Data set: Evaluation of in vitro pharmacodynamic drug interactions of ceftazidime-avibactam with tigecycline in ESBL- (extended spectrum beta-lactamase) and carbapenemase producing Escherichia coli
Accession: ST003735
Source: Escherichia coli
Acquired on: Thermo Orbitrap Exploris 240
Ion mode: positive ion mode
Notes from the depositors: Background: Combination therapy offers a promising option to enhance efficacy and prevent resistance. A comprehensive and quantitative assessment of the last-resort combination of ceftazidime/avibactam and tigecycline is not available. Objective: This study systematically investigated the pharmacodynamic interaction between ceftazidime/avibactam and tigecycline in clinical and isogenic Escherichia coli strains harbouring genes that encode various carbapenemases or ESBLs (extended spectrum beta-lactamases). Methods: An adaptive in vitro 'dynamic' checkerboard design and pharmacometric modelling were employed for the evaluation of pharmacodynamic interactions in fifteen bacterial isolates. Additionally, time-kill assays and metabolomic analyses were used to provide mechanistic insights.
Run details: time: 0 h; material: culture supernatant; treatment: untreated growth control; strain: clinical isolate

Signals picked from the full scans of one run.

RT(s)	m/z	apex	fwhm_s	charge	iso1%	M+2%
267	229.2463	8.1e5	11	-	-	-
267	633.3958	6.9e5	9	-	-	-
267	254.1497	6.2e5	19	-	-	-
267	492.2786	5.9e5	23	-	-	-
268	173.1283	4.4e6	13	1	12	-
268	423.2598	3.0e6	32	-	-	-
268	229.1082	2.0e6	6	-	-	-
268	243.1830	1.4e6	12	-	-	-
268	543.3858	6.1e5	12	-	-	-
269	221.0918	1.7e6	18	-	-	-
269	242.1779	9.1e5	7	-	-	-
269	685.4096	8.5e5	12	-	-	-
269	387.1217	7.5e5	10	-	-	-
269	393.2212	6.2e5	17	-	-	-
270	663.4276	2.6e6	11	1	34	-
270	508.2525	8.3e5	16	-	-	-
271	201.1232	5.0e6	14	-	-	-
271	132.0984	1.5e6	11	-	-	-
271	229.1351	6.8e5	8	-	-	-
271	714.4743	6.1e5	11	-	-	-
272	358.2081	1.4e6	11	-	-	-
272	424.2633	7.5e5	28	-	-	-
272	531.3575	6.8e5	9	-	-	-
272	473.2964	3.6e6	21	1	29	-
272	87.0996	3.4e6	18	-	-	-
272	392.2176	2.3e6	19	-	-	-
272	214.0862	2.1e6	8	1	10	-
272	158.0963	1.8e6	7	-	-	-
272	433.2441	8.5e5	16	-	-	-
272	134.1173	7.1e5	13	-	-	-
272	505.2764	6.1e5	17	-	-	-
272	443.2860	6.0e5	30	-	-	-
273	626.3748	3.1e6	12	1	38	-
273	130.0973	9.5e5	7	-	-	-
273	547.3521	6.9e5	23	-	-	-
274	295.1561	1.2e6	8	-	-	-
274	166.0811	1.1e6	7	-	-	-
275	132.1038	4.6e6	5	-	-	-
276	523.3119	3.2e6	15	-	-	-
276	250.1299	2.0e6	14	-	-	-
276	103.0541	1.7e6	7	-	-	-
276	589.3223	1.7e6	11	-	-	-
277	287.1711	1.6e6	29	-	-	-
277	167.0831	9.1e5	7	-	-	-
277	317.1467	6.2e5	11	-	-	-
278	302.2071	1.8e6	21	1	21	-
278	120.0653	1.6e6	5	-	-	-
278	136.0755	1.4e6	8	-	-	-
278	296.1621	7.6e5	12	-	-	-
278	558.2993	6.7e5	13	-	-	-
278	557.3650	6.4e5	12	-	-	-
279	311.1022	5.6e6	11	1	22	-
279	295.1538	1.1e6	10	-	-	-
279	251.1224	8.3e5	16	-	-	-
279	123.0844	6.5e5	25	-	-	-
280	564.3382	1.6e6	14	-	-	-
280	132.0984	1.5e6	10	-	-	-
280	524.3154	1.2e6	12	-	-	-
280	120.0772	8.6e5	6	-	-	-
280	358.1604	6.0e5	8	-	-	-
281	557.2961	2.6e6	11	-	-	-
281	288.1485	2.1e6	14	-	-	-
281	207.0874	1.2e6	13	-	-	-
281	136.0746	8.6e5	6	-	-	-
281	333.1207	8.1e5	13	-	-	-
281	522.2551	7.1e5	14	-	-	-
281	443.2496	6.0e5	13	-	-	-
282	187.1440	3.3e6	15	1	9	-
282	60.0443	8.8e5	16	-	-	-
282	121.0777	6.3e5	18	-	-	-
283	370.1735	4.4e6	22	1	21	-
283	354.1996	3.8e6	23	1	16	-
283	314.2071	3.0e6	30	-	-	-
283	263.1241	2.1e6	6	-	-	-
283	333.1441	1.9e6	6	-	-	-
283	263.1558	1.8e6	6	-	-	-
283	595.2750	1.5e6	8	1	45	-
283	542.3542	1.4e6	20	-	-	-
283	166.0776	1.3e6	16	-	-	-
283	523.2393	1.1e6	18	1	36	-
283	236.0916	9.8e5	12	-	-	-
283	355.2336	7.0e5	14	-	-	-
283	561.2910	6.4e5	12	-	-	-
283	414.2344	6.0e5	6	-	-	-
284	471.2917	1.2e6	10	-	-	-
284	166.0953	9.6e5	13	-	-	-
284	263.1065	6.2e5	10	-	-	-
284	121.0646	6.2e5	19	-	-	-
285	192.1018	6.3e6	17	1	14	-
285	126.1007	3.0e6	15	-	-	-
285	263.1217	1.1e6	19	-	-	-
285	263.1113	7.7e5	9	-	-	-
285	171.1029	6.5e5	14	-	-	-
285	491.2859	6.1e6	13	1	25	-
285	167.0834	2.4e6	14	-	-	-
285	580.3334	2.2e6	30	1	40	-
285	251.1364	1.6e6	18	-	-	-
285	267.1103	1.2e6	10	-	-	-
285	600.3231	1.0e6	26	-	-	-
285	104.0527	8.1e5	20	-	-	-
285	150.0629	7.7e5	10	-	-	-
285	541.2974	7.3e5	27	-	-	-
286	263.1971	2.7e6	12	1	14	-
286	65.7851	2.7e6	16	-	-	-
286	263.1533	2.6e6	10	-	-	-
286	228.4159	1.7e6	7	-	-	-
286	178.0861	1.3e6	15	-	-	-
286	120.0839	1.1e6	6	-	-	-
287	166.0823	4.6e6	11	-	-	-
287	103.0541	4.4e6	14	-	-	-
287	166.0920	2.1e6	17	-	-	-
287	107.0490	1.2e6	14	-	-	-
287	166.0703	9.2e5	9	-	-	-
287	218.1174	7.8e5	8	-	-	-
287	166.1021	7.4e5	6	-	-	-
288	149.0595	6.9e6	15	-	-	-
288	166.0815	4.6e6	12	-	-	-
288	285.1207	3.4e6	14	1	20	-
288	131.0490	3.3e6	15	-	-	-
288	576.3383	2.9e6	16	1	47	-
288	537.2548	2.7e6	17	1	25	-
288	190.0861	1.8e6	14	-	-	-
288	166.0575	1.4e6	11	-	-	-
288	120.0778	1.3e6	10	-	-	-
288	452.2499	7.8e5	22	-	-	-
288	547.2523	7.3e5	15	-	-	-
288	269.1365	6.7e5	13	-	-	-
288	513.2679	6.6e5	13	-	-	-
288	543.3576	6.0e5	19	-	-	-
289	90.0548	4.3e6	30	-	-	-
289	301.0946	3.8e6	13	1	20	-
289	610.3551	3.7e6	16	1	29	-
289	516.3388	2.2e6	18	1	30	-
289	245.1283	1.1e6	12	-	-	-
289	65.7847	7.8e5	22	-	-	-
289	84.0806	6.9e5	33	-	-	-
289	166.0752	6.1e5	15	-	-	-
290	305.1736	3.7e6	10	-	-	-
290	152.0565	1.7e6	7	-	-	-
290	414.1881	1.0e6	6	-	-	-
290	118.0650	8.4e5	14	-	-	-
290	468.2809	8.1e5	12	-	-	-
290	322.1394	6.4e5	8	-	-	-
291	263.1507	3.0e6	18	-	-	-
291	268.1329	2.6e6	14	-	-	-
291	634.3071	1.4e6	16	-	-	-
291	263.2524	8.3e5	9	-	-	-
291	648.3107	8.3e5	12	-	-	-
292	550.3229	5.7e6	15	1	33	-
292	133.0988	1.8e6	8	-	-	-
292	105.0697	1.7e6	19	-	-	-
292	263.1185	1.2e6	15	-	-	-
292	224.1432	6.1e5	11	-	-	-
293	70.0650	6.7e6	13	-	-	-
293	247.1075	6.0e6	13	1	17	-
293	509.2389	1.9e6	8	1	31	-
293	122.0963	1.7e6	20	-	-	-
293	158.0963	1.4e6	8	-	-	-
294	214.0862	1.6e6	7	-	-	-
295	408.2126	2.7e6	17	-	-	-
295	112.0868	6.4e5	21	-	-	-
295	352.1629	6.2e5	12	-	-	-
296	326.1473	2.7e6	14	-	-	-
296	197.1283	1.7e6	13	-	-	-
296	228.4174	1.4e6	19	-	-	-
296	186.1124	8.9e5	11	-	-	-
296	489.2555	6.2e5	10	-	-	-
297	288.1915	5.2e6	15	1	19	-
297	171.1126	1.2e6	15	-	-	-
297	86.0852	9.9e5	6	-	-	-
297	388.1973	6.8e5	7	-	-	-
298	257.1739	4.1e6	8	1	11	-
298	503.2707	3.1e6	16	1	35	-
298	132.1225	2.5e6	12	-	-	-
298	132.0805	2.4e6	10	-	-	-
298	626.3977	1.8e6	7	-	-	-
298	310.1734	1.0e6	16	-	-	-
298	132.0613	7.3e5	13	-	-	-
298	64.0446	6.2e5	6	-	-	-
298	632.3369	6.2e5	9	-	-	-
298	554.3177	6.0e5	41	-	-	-
298	92.1101	3.4e6	15	-	-	-
298	291.1337	2.0e6	10	-	-	-
298	409.2162	7.8e5	15	-	-	-
298	143.1177	7.7e5	16	-	-	-
298	138.1155	7.0e5	10	-	-	-
298	636.3592	6.9e5	19	-	-	-
298	256.1888	6.4e5	6	-	-	-
299	492.2123	2.5e6	7	1	39	-
299	371.2649	9.1e5	12	-	-	-
300	234.1487	6.4e6	23	1	19	-
300	380.2177	3.6e6	9	1	20	-
300	336.1915	3.0e6	9	1	19	-
300	334.1758	2.4e6	24	-	-	-
300	87.0933	1.4e6	14	-	-	-
300	564.3385	1.2e6	11	-	-	-
300	374.1474	1.1e6	7	-	-	-
300	388.1302	1.0e6	8	-	-	-
300	201.1677	7.7e5	17	-	-	-
300	447.2022	7.7e5	8	-	-	-
300	378.2020	7.0e5	19	-	-	-
300	642.3491	6.9e5	10	-	-	-
301	195.1126	3.0e6	11	1	15	-
301	254.1519	2.6e6	5	-	-	-
301	409.1844	2.5e6	17	1	20	-
301	591.2803	2.3e6	7	1	30	-
301	598.3225	1.8e6	11	-	-	-
301	612.3052	1.3e6	29	1	28	-
301	367.1052	1.2e6	6	-	-	-
301	393.2104	1.1e6	11	-	-	-
301	557.2964	9.7e5	7	1	35	-
301	563.3542	6.7e5	10	-	-	-
301	427.2548	6.2e5	11	-	-	-
302	86.0979	2.6e6	10	-	-	-
302	440.2136	1.0e6	11	-	-	-
302	599.3755	1.0e6	18	1	43	-
303	132.1054	5.9e6	13	-	-	-
303	200.1644	5.5e6	14	-	-	-
303	330.2020	1.1e6	17	-	-	-
303	321.1556	1.0e6	16	-	-	-
303	725.3388	1.0e6	6	-	-	-
303	657.2911	6.4e5	7	-	-	-
304	255.1583	5.9e6	11	1	9	-
304	158.1174	5.0e6	32	-	-	-
304	633.3595	3.7e6	7	1	35	-
304	160.1079	1.3e6	10	-	-	-
304	293.1606	8.1e5	13	-	-	-
304	63.5407	8.0e5	10	-	-	-
305	624.3818	2.7e6	8	1	26	-
305	74.0599	1.4e6	12	-	-	-
305	582.2949	1.0e6	9	1	52	-
305	230.1861	6.3e5	11	-	-	-
305	76.0392	6.1e5	32	-	-	-
305	664.4135	5.9e5	10	-	-	-
306	302.2072	1.8e6	15	1	22	-
306	281.0985	1.2e6	11	-	-	-
307	90.0548	5.1e6	13	-	-	-
307	84.0806	6.9e5	5	-	-	-
308	390.1690	2.0e6	8	1	21	-
308	372.1762	1.6e6	24	1	22	-
309	70.0650	3.4e6	8	-	-	-
310	371.2397	2.6e6	12	1	19	-
310	428.2499	1.4e6	14	1	21	-
310	397.2554	1.2e6	9	1	19	-
310	322.1757	8.8e5	8	-	-	-
310	414.2343	6.0e5	23	-	-	-
311	458.2281	9.1e5	9	1	32	-
311	276.1586	6.0e5	6	-	-	-
311	90.0548	5.1e6	29	-	-	-
311	277.0849	8.3e5	27	-	-	-
312	69.0697	1.8e6	9	-	-	-
312	646.3912	1.5e6	6	1	46	-
312	440.2500	1.2e6	15	-	-	-
312	181.0970	1.1e6	10	-	-	-
312	117.1021	1.0e6	10	-	-	-
312	154.0861	9.2e5	58	-	-	-
312	257.1858	7.5e5	99	-	-	-
313	240.1454	2.7e6	8	1	13	-
313	259.1438	2.1e6	9	1	13	100
313	265.1116	2.1e6	11	1	14	-
313	635.3755	1.5e6	7	1	36	-
313	277.1676	1.0e6	9	-	-	-
313	579.2986	8.4e5	6	1	28	-
313	708.4276	7.6e5	21	1	45	-
313	398.1684	7.5e5	10	-	-	-
314	595.3263	6.6e6	7	1	32	6
314	84.0806	1.2e6	6	-	-	-
315	358.1194	3.6e6	9	1	16	10
315	686.4223	2.3e6	8	1	44	-
315	342.1455	1.9e6	9	1	15	-
315	299.2326	1.3e6	44	-	-	-
315	649.3909	1.2e6	8	1	29	-
315	276.1625	1.2e6	6	-	-	-
315	639.3193	1.0e6	6	1	33	-
315	625.3370	9.0e5	9	-	-	-
315	664.4015	5.9e5	18	-	-	-
316	593.3649	3.4e6	9	1	34	9
316	217.1368	3.0e6	8	1	12	-
316	245.1317	2.2e6	7	-	-	-
316	449.2156	2.2e6	18	-	-	-
316	525.3024	2.1e6	20	-	-	-
316	534.2950	2.1e6	7	1	24	-
316	547.3267	1.7e6	9	1	28	-
316	548.3105	1.7e6	9	1	24	-
316	256.0966	1.1e6	10	1	22	-
316	366.2021	9.4e5	15	1	31	-
316	679.3682	8.6e5	7	1	28	-
316	123.0843	6.8e5	55	-	-	-
317	481.2651	4.1e6	8	1	25	-
317	637.3580	1.0e6	10	1	39	-
317	588.3592	9.1e5	17	1	31	-
317	433.2416	8.2e5	18	-	-	-
317	545.3110	7.5e5	7	1	30	-
318	84.0806	1.3e6	7	-	-	-
319	382.2446	3.6e6	20	1	23	-
319	144.1017	1.8e6	16	1	18	-
319	227.1389	1.6e6	25	-	-	-
319	562.2896	7.6e5	8	-	-	-
321	69.0697	3.9e6	8	-	-	-
321	171.1490	1.1e6	9	-	-	-
321	199.1076	6.1e5	16	-	-	-
322	218.1515	1.4e6	8	-	-	-
322	72.0794	1.1e6	16	-	-	-
322	412.1839	1.0e6	14	1	25	-
322	625.3912	9.0e5	12	-	-	-
323	429.2704	3.1e6	20	-	-	-
323	115.0864	2.4e6	13	-	-	-
323	132.0653	1.9e6	7	-	-	-
323	424.2076	1.7e6	7	1	22	-
323	293.1128	1.6e6	6	-	-	-
323	610.3072	9.6e5	6	-	-	-
323	356.2175	8.9e5	8	-	-	-
323	70.0650	3.9e6	15	-	-	-
323	213.1232	3.7e6	18	1	12	11
323	132.0805	1.4e6	6	-	-	-
323	601.3912	1.3e6	9	1	36	-
323	396.2102	7.3e5	13	-	-	-
324	479.2971	6.0e6	16	1	28	-
324	69.0697	5.6e6	4	1	7	-
324	638.4226	2.4e6	9	1	37	-
324	691.4224	1.6e6	9	1	50	-
324	300.1915	1.5e6	13	-	-	-
324	197.1283	1.4e6	18	-	-	-
324	257.1605	1.2e6	6	-	-	-
324	587.3755	6.5e5	17	-	-	-
324	526.3062	6.2e5	17	-	-	-
325	211.1440	5.3e6	10	1	15	-
325	546.3491	4.2e6	12	1	28	-
325	92.1101	3.8e6	10	-	-	-
325	132.0983	3.1e6	7	-	-	-
325	229.1675	1.5e6	8	-	-	-
325	577.3372	1.2e6	9	1	33	-
325	618.3234	9.6e5	8	1	30	-
325	350.1475	8.3e5	9	-	-	-
325	603.3703	7.2e5	8	-	-	-
325	318.2133	7.1e5	6	-	-	-
325	642.4175	5.8e5	6	-	-	-
326	178.0861	2.8e6	13	1	12	-
326	132.1225	1.3e6	13	-	-	-
326	87.0933	8.3e5	14	-	-	-
326	168.0145	6.4e5	12	-	-	-
326	86.1074	6.0e5	8	-	-	-
327	69.0698	6.2e6	7	1	6	-
327	657.3785	6.0e6	7	1	27	7
327	173.1283	3.4e6	12	1	11	-
327	209.1031	3.1e6	33	1	15	-
327	673.3522	3.0e6	7	1	33	10
327	421.1602	1.9e6	8	1	26	-
327	182.0922	1.9e6	9	-	-	-
327	437.2366	1.3e6	11	1	29	-
327	295.1757	1.1e6	37	-	-	-
327	552.2546	6.9e5	6	-	-	-
327	596.3756	6.2e5	9	-	-	-
328	92.1101	5.3e6	6	-	-	-
328	453.2106	2.5e6	10	-	-	-
328	566.3212	2.1e6	7	1	25	-
328	629.3859	2.0e6	8	1	44	-
328	319.1993	1.4e6	8	-	-	-
328	667.3683	1.1e6	7	1	31	-
328	433.2765	6.2e5	6	-	-	-
328	138.1155	6.2e5	8	-	-	-
328	226.1462	6.0e5	16	-	-	-
328	304.1653	5.9e5	8	-	-	-
329	116.0817	2.5e6	5	-	-	-
329	612.3591	1.4e6	13	1	42	-
329	457.2635	6.0e5	6	-	-	-
330	164.0705	4.1e6	15	1	10	-
330	384.1585	1.8e6	10	1	21	-
330	156.0420	1.5e6	28	-	-	-
330	677.4071	1.4e6	8	1	45	-
330	537.3388	6.8e5	11	-	-	-
330	430.2739	6.5e5	23	-	-	-
331	150.0582	3.0e6	127	-	-	-
331	634.3434	1.2e6	11	1	38	-
331	221.0919	8.6e5	11	-	-	-
332	233.1606	3.8e6	6	1	12	-
332	226.1475	8.7e5	9	-	-	-
333	640.4019	1.1e6	11	1	32	-
333	585.3598	8.4e5	6	1	27	-
333	574.3438	7.6e5	8	1	33	-
333	330.2020	7.5e5	16	-	-	-
333	603.3492	6.0e5	9	1	39	-
334	132.0654	1.7e6	72	-	-	-
334	394.1970	1.7e6	7	1	31	-
335	209.1283	5.2e6	13	1	13	-
335	490.1849	1.6e6	6	-	-	-
335	575.3214	1.5e6	12	1	34	-
335	227.1519	1.3e6	12	-	-	-
335	511.2505	2.1e6	9	1	31	-
335	212.1392	1.6e6	11	1	10	-
335	343.2337	1.3e6	11	1	19	-
335	159.0762	1.2e6	7	-	-	-
335	588.3022	1.1e6	9	1	32	-
335	322.1759	9.1e5	7	1	20	-
335	467.2607	8.2e5	8	-	-	-
336	373.1602	2.8e6	16	1	20	-
336	669.3599	1.1e6	5	1	25	-
337	444.2125	5.6e6	8	1	27	4
337	84.0806	8.1e5	22	-	-	-
337	296.1620	6.2e5	4	-	-	-
